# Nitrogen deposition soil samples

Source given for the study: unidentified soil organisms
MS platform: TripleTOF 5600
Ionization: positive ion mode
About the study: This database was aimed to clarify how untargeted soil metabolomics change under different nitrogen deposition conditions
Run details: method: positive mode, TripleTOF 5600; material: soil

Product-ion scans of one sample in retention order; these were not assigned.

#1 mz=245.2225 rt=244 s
46.0684 100, 72.9387 81, 113.9622 75, 183.1374 33, 128.9516 31, 165.1263 23, 200.1680 21, 102.9493 21, 87.0466 19, 116.9635 18

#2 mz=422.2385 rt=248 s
273.1392 100, 46.0694 75, 149.0202 74, 422.2443 41

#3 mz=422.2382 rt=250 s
281.0794 100, 46.0688 95, 223.1469 27, 193.0537 26, 187.0917 19, 179.0697 18, 161.0975 17, 285.1039 15, 69.0336 15, 109.0642 14

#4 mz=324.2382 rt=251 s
46.0678 100, 289.1780 34, 129.9696 22, 120.0779 16, 91.0584 5, 45.0374 3

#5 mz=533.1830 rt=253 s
307.0951 100, 339.1236 31, 487.1901 29, 355.1343 21, 177.0537 17, 321.1200 17, 205.0539 12, 337.1030 11, 137.0618 10, 145.0280 10

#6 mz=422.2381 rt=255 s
46.0690 100, 422.2403 80, 291.1360 38, 259.1171 20, 173.0799 14, 69.0343 10, 273.1368 10, 101.0559 8, 377.1912 8, 307.1624 7

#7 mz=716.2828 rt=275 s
177.0559 100, 179.0694 90, 161.0635 67, 681.2437 59, 294.0789 52, 289.0887 51, 161.0538 48, 381.1427 44, 163.0713 43, 163.0810 29

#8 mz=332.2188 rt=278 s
332.2216 100, 81.0688 12, 164.0729 10, 230.8827 8, 84.9608 5, 95.0848 3, 55.0172 2

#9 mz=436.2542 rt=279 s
436.2554 100, 149.0226 36, 46.0685 34, 401.2101 34, 145.0223 31, 178.0516 15, 123.0806 9, 95.0889 8, 157.0883 7, 97.1028 6

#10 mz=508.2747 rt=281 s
508.2743 100, 463.2188 22, 46.0680 18, 291.1402 14, 377.1782 12, 155.0681 12, 345.1630 10, 173.0791 9, 455.2488 8, 241.1028 7

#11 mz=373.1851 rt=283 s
373.1812 100, 173.0815 71, 268.9950 55, 105.0683 49, 73.0479 39, 111.0421 36, 155.0697 35, 187.1531 33, 357.0665 30, 275.1964 26

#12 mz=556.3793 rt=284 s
547.8796 100, 548.3639 30, 539.3670 30, 281.0792 27, 521.2424 20, 525.3604 16, 295.2047 15, 230.1491 14, 86.0994 13, 185.1309 11

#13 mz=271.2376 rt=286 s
81.0723 100, 91.0569 61, 163.1467 54, 46.0697 43, 53.0389 15, 79.0539 14, 57.0427 8

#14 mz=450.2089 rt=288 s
281.0803 100, 313.1042 50, 161.0543 18, 189.0509 15, 123.1199 11, 165.0701 9, 169.1229 7, 162.0651 7, 253.0899 6, 253.0742 6

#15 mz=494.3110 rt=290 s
494.3091 100, 458.2583 30, 185.1135 28, 193.1018 14, 145.1013 12, 299.1628 12, 131.0838 12, 159.1217 9, 459.2763 7, 191.1069 5

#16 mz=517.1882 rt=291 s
177.0543 100, 145.0296 40, 301.1368 24, 499.2188 19, 187.0816 11, 187.1009 11, 291.1136 11, 389.2549 8, 263.1034 7, 248.0818 7

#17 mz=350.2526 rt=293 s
107.0469 100, 46.0688 60, 119.0840 35, 221.0493 24, 105.0687 17, 80.0520 14, 79.0555 14

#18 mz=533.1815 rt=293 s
307.0988 100, 289.0833 45, 339.1298 41, 321.1123 31, 215.0731 21, 306.0917 16, 261.0894 15, 219.0954 15, 161.0603 14, 279.0901 11

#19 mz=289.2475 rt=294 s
226.1828 100, 46.0640 68, 208.1661 48, 46.0693 23

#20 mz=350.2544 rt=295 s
279.2359 100, 258.2448 43, 162.1174 17, 132.1021 10, 46.0674 6, 100.1132 4, 69.0740 4

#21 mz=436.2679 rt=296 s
436.2731 100, 46.0686 26, 87.0433 15, 137.1049 9, 183.1145 5, 119.0493 4

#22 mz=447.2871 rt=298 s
447.2838 100, 301.1557 22, 291.1357 20, 245.0895 9, 149.0238 7, 401.1632 6, 346.1997 5, 220.0919 5, 272.1145 5, 243.0972 4

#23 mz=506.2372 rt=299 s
337.1152 100, 207.0656 81, 179.0707 67, 369.1237 60, 337.0967 31, 177.0531 17, 99.0548 13, 105.0737 9, 91.0510 8, 118.0390 5

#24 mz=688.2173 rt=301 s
639.1673 100, 671.1982 98, 653.1895 86, 579.1514 33, 611.1645 32, 671.1641 18, 639.1348 12, 611.2009 12, 579.1313 11, 537.1249 8

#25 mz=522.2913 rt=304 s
522.2924 100, 469.2045 18, 391.1967 17, 477.2283 14, 69.0359 7, 243.1058 7, 119.0870 5, 133.1019 4, 46.0722 3, 179.1112 3

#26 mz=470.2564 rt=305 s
80.0501 100, 133.1009 13, 247.1284 9, 147.0792 7

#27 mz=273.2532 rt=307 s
46.0676 100, 95.0856 44, 67.0559 40, 84.9604 23, 71.0514 14, 119.0847 9, 79.0567 7

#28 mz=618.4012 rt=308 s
228.1942 100, 175.1479 22, 193.1603 18, 109.1014 10, 391.1299 10, 83.0885 8, 583.1718 6, 228.2213 5, 211.1212 5, 119.0832 4

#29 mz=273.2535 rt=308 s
175.1458 100, 193.1606 80, 46.0691 63, 228.1939 55, 211.1740 35, 95.0845 23, 55.0567 13, 69.0717 5

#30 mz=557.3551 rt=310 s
285.1848 100, 330.2062 81, 227.0981 67, 435.2041 62, 548.8743 35, 72.0840 25, 228.1999 22, 125.0960 17, 93.0681 14, 81.0725 13

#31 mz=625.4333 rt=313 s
457.3573 100, 439.3676 77, 589.2928 65, 439.3478 56, 589.3871 49, 421.3471 48, 159.1145 42, 589.3545 32, 199.1563 28, 261.2199 11

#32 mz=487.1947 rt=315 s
207.0644 100, 385.1266 87, 151.0363 44, 137.0560 39, 177.0595 30, 279.1265 28, 265.0829 27, 261.0390 27, 201.1306 24, 199.0686 24

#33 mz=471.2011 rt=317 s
351.1163 100, 453.1788 82, 305.0799 65, 304.0748 63, 337.1010 39, 319.0997 29, 203.1082 23, 275.0581 18, 215.0710 18, 221.1161 16

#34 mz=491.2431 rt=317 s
245.1194 100, 229.1302 34, 227.1025 23, 199.1176 14, 181.1035 10, 211.1171 4

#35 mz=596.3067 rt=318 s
317.1366 100, 161.0641 89, 441.1827 83, 307.0953 59, 357.1408 48, 339.1081 47, 321.1007 40, 137.0596 36, 307.1024 30, 133.0649 26

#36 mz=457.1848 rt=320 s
151.0394 100, 323.0879 71, 349.1652 58, 439.2714 35, 355.1102 31, 177.0514 25, 355.1374 24, 178.0650 17, 83.0486 15, 279.1209 14

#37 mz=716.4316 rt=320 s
296.2579 100, 459.2628 83, 306.1339 68, 383.3047 57, 214.1561 57, 330.2090 53, 279.2282 49, 136.0723 34, 267.2158 32, 81.0711 26

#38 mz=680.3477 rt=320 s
680.3475 100, 662.4119 12, 259.1126 11, 155.0680 11, 606.2526 6, 177.0520 4, 46.0705 4, 195.0665 4, 147.0431 3, 191.1069 3

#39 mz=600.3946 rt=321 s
583.3613 100, 279.2272 25, 480.2753 22, 600.4021 18, 231.1698 17, 353.2136 17, 86.0993 15, 240.1256 13, 583.4023 12, 296.1996 11

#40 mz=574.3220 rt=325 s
574.3198 100, 566.3310 22, 410.1695 6, 552.8328 4

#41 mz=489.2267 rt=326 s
105.0704 100, 119.0493 12, 249.1130 11, 489.2276 8, 369.1641 3, 121.0653 3, 80.0515 3, 83.0507 3, 111.0433 3, 77.0392 2

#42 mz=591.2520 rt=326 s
158.0498 100, 218.0780 71, 338.1327 71, 278.1069 69, 105.0691 49, 398.1663 30, 136.0362 21, 409.1525 21, 229.0552 13, 398.6671 11

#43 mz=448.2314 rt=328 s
105.0705 100, 121.0651 27, 387.1772 25, 413.2309 8, 147.0643 8, 85.0320 6, 129.0549 6, 93.0698 5, 134.0691 5, 111.0419 4

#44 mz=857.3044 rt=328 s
471.1324 100, 387.1809 23, 425.1258 17, 105.0711 11, 121.0655 9, 857.3169 7, 811.3168 7, 267.1226 6, 811.2630 4, 409.1724 3

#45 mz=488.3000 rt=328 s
102.1287 100, 425.1346 40, 124.9907 34, 105.0699 32, 368.0728 22, 368.0600 21, 185.0155 20, 98.9750 12, 305.0702 12, 201.0237 12

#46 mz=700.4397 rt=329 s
296.2587 100, 279.2316 47, 278.2445 18, 105.0702 16, 261.2209 15, 387.1774 11, 314.2682 10, 121.0661 7, 243.2170 4, 147.0671 3

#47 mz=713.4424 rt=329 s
292.2286 100, 310.2377 95, 326.2380 21, 387.1695 19, 409.1647 19, 105.0697 16, 275.2068 16, 713.4343 12, 327.2720 9, 121.0633 9

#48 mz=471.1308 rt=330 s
471.1310 100, 425.1296 57, 124.9908 45, 185.0109 20, 98.9780 16, 245.0497 14, 351.0818 12, 439.1047 5, 201.0218 5, 199.0461 5

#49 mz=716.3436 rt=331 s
387.1795 100, 105.0711 33, 404.2082 26, 295.2446 17, 294.2432 13, 121.0652 11, 267.1184 11, 409.1566 10, 313.2563 9, 202.1424 9

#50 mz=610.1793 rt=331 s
355.0725 100, 610.1872 98, 73.0488 35, 281.0524 28, 221.0828 25, 193.0833 21, 400.9735 18, 267.0078 15, 410.1731 12, 326.9667 11

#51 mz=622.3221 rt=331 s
383.1543 100, 485.2220 69, 351.1214 12, 263.1037 9, 291.1042 6, 368.1193 5, 319.0896 3

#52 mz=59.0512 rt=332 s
43.0205 100, 42.0131 12, 41.0416 12, 59.0506 8, 43.8577 2

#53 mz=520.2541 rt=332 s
337.1044 100, 207.0633 50, 161.0597 42, 131.0486 39, 369.1253 34, 323.1203 30, 369.1389 28, 105.0735 26, 179.0669 26, 351.1262 23

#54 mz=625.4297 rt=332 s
421.3530 100, 457.3836 46, 277.2151 31, 571.4034 29, 296.2364 26, 296.2656 26, 439.3687 26, 625.4308 23, 187.1524 13, 294.2342 11

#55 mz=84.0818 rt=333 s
42.0363 100, 41.0413 38, 43.0564 14, 57.9349 4, 53.0050 2

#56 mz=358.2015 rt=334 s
46.0678 100, 80.0504 92, 98.9837 47, 185.1248 24, 79.0542 5

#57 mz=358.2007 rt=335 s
46.0681 100, 80.0518 73, 166.0807 20, 93.0708 11, 95.0881 7

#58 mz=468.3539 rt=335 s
468.3570 100, 440.3553 63, 439.3242 54, 142.1571 36, 326.2478 32, 84.0844 29, 281.1947 27, 253.2284 26, 450.3488 26, 186.1223 26

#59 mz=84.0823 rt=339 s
42.0366 100, 41.0410 30, 43.0564 12, 57.9369 9

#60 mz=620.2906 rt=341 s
155.0727 100, 69.0351 64, 327.1547 62, 620.2936 44, 241.1127 30, 241.1026 25, 517.2475 25, 603.2499 20, 334.2226 15, 334.2486 15

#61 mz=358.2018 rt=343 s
46.0670 100, 80.0528 66, 341.0923 32, 278.2295 19, 88.0743 11, 80.0476 10, 86.0939 5

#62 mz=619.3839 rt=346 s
305.1759 100, 287.1638 30, 323.1879 22, 274.2757 21, 601.3615 19, 207.0646 12, 261.1830 12, 259.1689 11, 167.0368 11, 189.0534 10

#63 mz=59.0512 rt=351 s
43.0213 100, 42.0130 19, 51.9956 8, 59.0479 7, 44.0285 6

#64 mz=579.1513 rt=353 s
535.1793 100, 389.1265 90, 230.2543 53, 429.1209 26, 361.1454 14, 507.1722 11, 505.1797 11, 477.1661 11, 535.1484 9, 478.1679 5

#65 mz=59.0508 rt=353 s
43.0215 100, 59.0514 6, 41.0425 6, 42.0130 5, 54.0118 4, 53.0032 3

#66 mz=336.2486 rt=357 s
336.2474 100, 224.1251 8, 244.1225 4, 80.0515 2

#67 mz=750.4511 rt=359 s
437.1923 100, 336.2515 98, 438.1971 17, 438.2275 5, 750.4591 5, 335.2301 4, 334.3011 3, 415.2017 3, 336.1361 3, 415.2126 2

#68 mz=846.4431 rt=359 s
415.2115 100, 432.2387 24, 119.0856 23, 281.1386 9, 135.0806 7, 295.1181 2, 397.2028 2

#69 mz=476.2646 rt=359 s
119.0844 100, 415.2046 33, 135.0811 27, 415.2244 23, 107.0857 15, 129.0548 13, 133.0665 9, 85.0333 6, 91.0485 5, 120.0876 4

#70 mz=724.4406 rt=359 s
290.2709 100, 310.2386 63, 292.2269 49, 415.2122 49, 119.0858 46, 293.2147 18, 275.2029 16, 242.2449 14, 437.2032 13, 135.0841 7

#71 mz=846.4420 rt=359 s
415.2104 100, 119.0853 22, 432.2368 22, 416.2230 13, 281.1388 12, 135.0805 9, 397.2003 3, 295.1181 3

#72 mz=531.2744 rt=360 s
119.0862 100, 531.2747 19, 133.0656 15, 263.1291 10, 397.2015 5, 91.0550 4, 135.0793 3, 411.1848 3, 307.1189 3, 235.1488 3

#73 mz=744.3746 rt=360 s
415.2138 100, 119.0859 38, 432.2263 14, 135.0817 12, 397.2047 6, 281.1348 5, 432.2549 5, 312.2430 4, 295.1197 4, 416.2134 4

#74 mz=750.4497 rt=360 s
437.1920 100, 336.2513 81, 438.1989 21, 415.2149 15, 335.2260 9, 416.2117 4, 335.2031 4, 119.0843 3, 334.2450 2

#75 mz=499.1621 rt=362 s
499.1601 100, 453.1519 70, 185.0103 26, 124.9926 24, 277.0728 18, 259.0641 17, 98.9748 16, 365.0837 9, 233.0479 7, 471.1703 6

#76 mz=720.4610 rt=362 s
415.2134 100, 119.0849 24, 135.0799 18, 281.1378 16, 432.2343 11, 432.2574 9, 685.4108 7, 217.1982 3

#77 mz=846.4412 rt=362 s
415.2116 100, 432.2390 26, 119.0861 24, 281.1392 9, 135.0808 8, 295.1195 3, 397.2021 3

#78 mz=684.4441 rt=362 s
270.3143 100, 119.0842 83, 415.2155 81, 252.2290 65, 415.1977 49, 135.0799 45, 281.1345 40, 355.0653 25, 438.1890 22, 341.0245 20

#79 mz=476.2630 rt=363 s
119.0857 100, 415.2055 49, 135.0815 36, 417.2197 14, 107.0865 14, 281.1449 12, 458.2104 8, 120.0922 5, 335.2568 4, 91.0543 3

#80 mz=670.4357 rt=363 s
415.2145 100, 499.1634 98, 119.0846 67, 256.2303 44, 135.0780 22, 453.1581 20, 281.1387 20, 500.1778 12, 221.1869 11, 617.3943 11

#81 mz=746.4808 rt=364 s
415.2110 100, 332.2828 96, 437.1910 83, 416.2223 50, 119.0876 40, 332.2278 18, 332.2162 17, 417.2134 16, 332.2598 16, 432.2514 15

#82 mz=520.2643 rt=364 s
119.0847 100, 520.2661 86, 106.0844 84, 485.2838 80, 172.1708 62, 449.3040 56, 327.9710 45, 503.3480 44, 281.0522 44, 46.0673 39

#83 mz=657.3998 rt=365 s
657.4067 100, 639.3726 79, 280.1695 65, 492.3352 43, 411.2177 32, 393.2460 23, 393.2603 23, 181.0968 21, 296.2543 20, 639.3945 20

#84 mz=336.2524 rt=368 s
336.2485 100, 318.2505 21, 151.0946 5, 210.1033 4

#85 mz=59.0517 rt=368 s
43.0207 100, 42.0133 17, 41.0420 10, 59.0491 10, 44.0258 4, 54.0154 3

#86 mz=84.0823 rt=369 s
42.0363 100, 41.0425 21, 43.0561 18, 57.9378 7

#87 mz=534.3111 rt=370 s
193.0889 100, 534.3046 55, 161.0588 52, 173.0775 35, 163.0706 31, 291.1103 25, 60.0829 19, 149.0674 12, 121.1006 11, 83.0826 4

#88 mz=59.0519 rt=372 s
43.0206 100, 42.0127 15, 41.0426 8, 53.0066 3, 44.0285 3

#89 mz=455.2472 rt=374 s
455.2411 100, 307.1860 18, 203.1203 15, 437.2895 15, 205.1241 7, 191.1455 7, 419.3191 7, 170.9990 7, 381.1350 7, 151.0718 6

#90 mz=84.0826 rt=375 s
42.0368 100, 41.0421 26, 43.0559 11, 41.0087 4, 41.0519 3, 68.0517 3

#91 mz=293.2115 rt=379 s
247.2024 100, 293.2078 76, 93.0685 33, 81.0677 22, 135.0811 20, 95.0479 19, 179.1403 18, 91.0515 18, 97.0676 17, 95.0906 17

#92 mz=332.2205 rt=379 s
332.2163 100, 280.2355 20, 279.2376 13, 81.0722 7, 106.0718 7, 95.0878 5, 91.0547 5, 182.0825 4, 79.0520 2

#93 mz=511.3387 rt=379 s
511.3369 100, 494.2902 35, 347.2243 24, 247.1465 18, 466.2900 17, 219.1463 15, 220.1527 12, 120.0799 9, 296.1479 9, 302.1874 8

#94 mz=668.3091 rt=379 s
193.0867 100, 393.1729 61, 425.2046 36, 323.1231 32, 278.2470 32, 177.0541 29, 161.0592 28, 291.1054 24, 163.0741 24, 179.0684 16

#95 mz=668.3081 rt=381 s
425.2007 100, 193.0852 75, 291.1115 51, 177.0556 49, 393.1614 44, 650.3633 38, 278.2477 34, 393.1830 30, 278.2335 28, 161.0573 24

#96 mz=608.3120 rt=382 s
278.2483 100, 175.0765 48, 295.2393 37, 289.1450 33, 187.1550 30, 261.2226 29, 355.1212 27, 313.1413 25, 95.0895 21, 243.2089 21

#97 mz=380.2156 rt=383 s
316.1875 100, 314.1902 38, 362.2024 31, 316.2029 24, 220.0981 20, 234.1173 16, 222.1105 12, 109.9933 11, 119.0871 6, 332.1857 5

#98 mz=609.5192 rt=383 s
278.2452 100, 261.2182 81, 296.2555 54, 316.2245 49, 279.2486 37, 314.2655 35, 281.0469 30, 355.0836 27, 243.2112 24, 95.0838 22

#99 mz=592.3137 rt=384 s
441.1923 100, 261.2244 82, 317.1389 77, 193.0506 60, 278.2440 43, 592.3197 42, 279.2463 41, 149.1358 39, 558.1575 34, 135.1127 34

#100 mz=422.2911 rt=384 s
256.2694 100, 107.0502 47, 133.0641 40, 181.0886 32, 105.0713 32, 149.0261 25, 193.0531 20, 181.0472 20, 147.0797 13, 80.0490 13

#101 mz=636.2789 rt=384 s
383.1491 100, 291.0968 41, 323.1247 20, 105.0742 12, 217.1520 9, 322.2708 7, 163.0744 5, 137.0551 5, 485.2194 4, 161.0578 3

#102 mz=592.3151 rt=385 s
441.1849 100, 317.1353 55, 557.3413 50, 262.2264 40, 278.2548 37, 261.2220 25, 173.0899 20, 279.2518 19, 339.1201 16, 296.2576 15

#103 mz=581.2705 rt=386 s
581.2774 100, 323.1363 19, 491.2149 8, 163.0763 6, 147.1167 6, 99.0757 4, 179.0743 3

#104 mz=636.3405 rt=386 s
383.1519 100, 485.2124 23, 323.1340 20, 351.1223 16, 278.2507 7, 485.2346 5, 263.0983 3, 368.1127 3, 155.0688 3, 291.1009 3

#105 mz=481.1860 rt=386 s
343.0791 100, 481.1882 46, 328.0525 28, 327.0850 18, 294.2426 8, 277.2197 4, 312.0642 3, 463.1605 2, 381.0997 2, 151.1155 2

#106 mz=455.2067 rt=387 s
205.0873 100, 341.0998 96, 381.1335 92, 177.0525 52, 205.1235 44, 297.0747 41, 399.1403 40, 437.1971 38, 231.0670 28, 151.0733 27

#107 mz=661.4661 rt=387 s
624.3936 100, 602.3996 86, 366.2266 46, 624.4177 28, 624.3442 13, 624.3671 13, 602.3667 12, 334.2289 9, 277.1515 8, 390.2439 7

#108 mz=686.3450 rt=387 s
686.3447 100, 640.3417 84, 640.3159 33, 668.4213 29, 429.0852 14, 640.3687 8, 261.2173 7, 195.1109 2

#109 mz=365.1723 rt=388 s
217.0860 100, 365.1729 53, 335.0894 36, 337.1688 20, 91.0537 13, 185.1306 11, 171.0770 11, 111.0825 9, 187.1357 8, 199.0827 4

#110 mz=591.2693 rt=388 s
409.1314 100, 83.0504 78, 227.0882 58, 410.1335 57, 278.2483 40, 574.3514 36, 556.3577 33, 327.1461 33, 313.0807 32, 261.2147 26

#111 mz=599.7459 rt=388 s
83.0503 100, 227.0907 71, 499.6632 45, 327.1470 30, 399.1098 26, 529.1860 22, 425.1096 20, 97.0291 17, 101.0600 17, 426.1171 16

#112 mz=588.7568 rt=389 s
83.0503 100, 227.0904 75, 327.1409 41, 245.1017 41, 309.1276 21, 328.1460 20, 489.1905 19, 327.1691 18, 209.0799 16, 571.2170 13

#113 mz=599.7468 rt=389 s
83.0504 100, 227.0904 65, 499.6612 42, 327.1433 34, 399.1085 26, 411.1237 26, 529.1914 19, 426.1032 16, 97.0285 16, 425.1036 15

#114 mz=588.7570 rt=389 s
83.0503 100, 227.0907 99, 245.1029 57, 327.1440 56, 209.0802 23, 309.1293 22, 328.1486 17, 101.0593 17, 127.0394 14, 489.1971 13

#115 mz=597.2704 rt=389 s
83.0502 100, 227.0917 86, 327.1442 77, 245.1024 64, 489.1931 32, 101.0601 20, 209.0821 15, 309.1346 12, 471.1856 11, 127.0388 11

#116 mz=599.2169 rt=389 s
599.2185 100, 83.0505 45, 499.1698 31, 227.0917 29, 425.1150 28, 399.1109 24, 336.0943 17, 499.6703 15, 411.1302 14, 281.0658 13

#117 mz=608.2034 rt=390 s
83.0500 100, 443.0847 75, 227.0935 71, 327.1486 47, 283.0119 36, 278.2501 36, 301.0185 32, 294.2494 29, 543.1370 27, 101.0603 26

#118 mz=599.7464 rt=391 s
83.0499 100, 227.0904 58, 327.1415 47, 499.6645 33, 349.1252 24, 411.1314 22, 425.1088 20, 101.0603 18, 281.0691 18, 97.0294 16
